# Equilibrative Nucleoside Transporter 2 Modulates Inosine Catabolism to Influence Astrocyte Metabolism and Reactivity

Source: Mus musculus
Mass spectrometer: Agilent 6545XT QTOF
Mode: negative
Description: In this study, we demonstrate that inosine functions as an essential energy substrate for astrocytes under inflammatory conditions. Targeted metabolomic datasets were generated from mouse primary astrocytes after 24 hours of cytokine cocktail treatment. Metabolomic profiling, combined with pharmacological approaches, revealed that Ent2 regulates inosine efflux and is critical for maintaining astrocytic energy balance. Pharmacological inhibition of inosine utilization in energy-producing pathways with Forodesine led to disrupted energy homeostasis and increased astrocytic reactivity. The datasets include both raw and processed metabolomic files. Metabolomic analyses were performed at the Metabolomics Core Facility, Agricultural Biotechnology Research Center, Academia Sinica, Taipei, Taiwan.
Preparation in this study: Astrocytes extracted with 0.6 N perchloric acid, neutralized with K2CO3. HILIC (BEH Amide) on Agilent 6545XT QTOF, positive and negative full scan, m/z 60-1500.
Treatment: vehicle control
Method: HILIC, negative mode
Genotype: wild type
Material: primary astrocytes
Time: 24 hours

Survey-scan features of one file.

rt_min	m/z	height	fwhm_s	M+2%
0.16	73.0	3.1e2	6	-
0.23	69.0	3.3e2	3	-
0.24	87.0	2.6e2	7	-
0.28	131.0	2.8e2	3	-
0.32	231.0	2.6e2	3	-
0.36	69.0	2.6e2	4	-
0.48	231.0	3.1e2	5	-
0.67	283.3	3.3e2	9	-
0.67	117.0	2.7e2	3	-
0.77	283.3	2.8e2	5	-
0.79	99.0	2.9e2	5	-
0.89	1036.8	2.8e2	2	-
0.90	1157.8	3.2e2	2	-
1.08	340.8	3.2e2	2	-
1.38	238.9	3.3e2	4	-
1.42	87.0	2.8e2	4	-
1.58	355.0	2.7e2	7	-
1.76	112.1	2.7e2	4	-
1.98	88.0	2.6e2	3	-
2.19	69.0	3.0e2	10	-
2.86	206.0	3.3e2	10	-
2.88	257.9	3.3e2	5	-
2.94	173.0	3.2e2	10	-
3.14	197.0	2.9e2	5	-
3.30	854.7	3.3e2	4	-
3.31	938.7	3.3e2	4	-
3.32	409.9	3.1e2	5	-
3.32	932.7	2.4e2	4	-
3.33	1001.7	3.1e2	3	-
3.37	787.8	3.3e2	7	-
3.37	1180.7	3.2e2	8	-
3.39	651.9	3.0e2	9	-
3.41	749.8	3.2e2	17	-
3.43	961.8	2.3e2	5	-
3.49	1305.7	2.5e2	5	-
3.50	1206.7	3.4e2	12	-
3.52	1256.7	3.3e2	11	-
3.52	1040.3	2.8e2	5	-
3.54	1238.7	3.1e2	8	-
3.55	1255.7	3.2e2	12	-
3.56	1335.7	2.9e2	4	-
3.56	1108.7	2.8e2	10	-
3.59	1286.7	3.1e2	5	-
3.60	991.8	3.3e2	4	-
3.60	1332.7	2.9e2	10	-
3.61	651.9	3.1e2	5	-
3.61	1187.2	2.7e2	3	-
3.70	1149.0	3.4e2	2	-
3.76	662.9	3.3e2	2	-
3.82	318.9	2.9e2	4	-
3.99	236.9	3.2e2	23	-
3.99	167.0	3.3e2	4	-
4.51	129.0	3.3e2	3	-
4.51	272.1	3.1e2	2	-
4.63	114.0	2.9e2	2	-
4.69	190.0	3.0e2	10	-
4.77	217.0	2.4e2	4	-
4.78	61.0	2.9e2	5	-
4.84	62.0	3.0e2	6	-
4.94	78.0	2.9e2	5	-
4.95	217.0	2.2e2	2	-
5.05	99.0	3.2e2	5	-
5.08	78.0	2.9e2	3	-
5.28	234.0	2.9e2	3	-
5.47	526.8	3.3e2	4	-
5.61	234.0	2.5e2	7	-
5.73	280.0	2.9e2	3	-
5.86	141.0	2.7e2	2	-
6.02	294.0	2.9e2	5	-
6.08	272.9	3.3e2	10	-
6.11	62.0	3.2e2	6	-
6.18	417.1	2.9e2	4	-
6.42	417.1	3.1e2	5	-
6.48	175.0	2.5e2	4	-
6.52	189.0	2.7e2	4	-
6.71	159.1	2.7e2	3	-
6.79	189.0	2.8e2	5	-
7.04	295.0	2.5e2	5	-
7.22	164.0	3.2e2	23	-
7.22	179.0	3.0e2	2	-
7.37	179.0	2.9e2	7	-
7.37	189.0	2.8e2	11	-
7.42	199.0	2.9e2	6	-
7.47	80.9	2.3e2	3	-
7.57	189.0	3.4e2	3	-
7.66	189.0	3.4e2	3	-
7.77	258.9	3.2e2	7	-
7.78	199.0	2.6e2	3	-
7.81	80.9	2.7e2	8	-
8.06	436.1	3.1e2	7	-
8.07	179.0	3.1e2	4	-
8.15	426.1	3.0e2	9	-
8.23	156.9	3.4e2	11	-
8.26	120.0	2.5e2	3	-
8.27	257.0	3.0e2	2	-
8.28	508.1	2.9e2	4	-
8.32	179.0	3.2e2	8	-
8.34	257.0	2.8e2	2	-
8.34	295.0	2.8e2	3	-
8.36	99.9	3.4e2	14	-
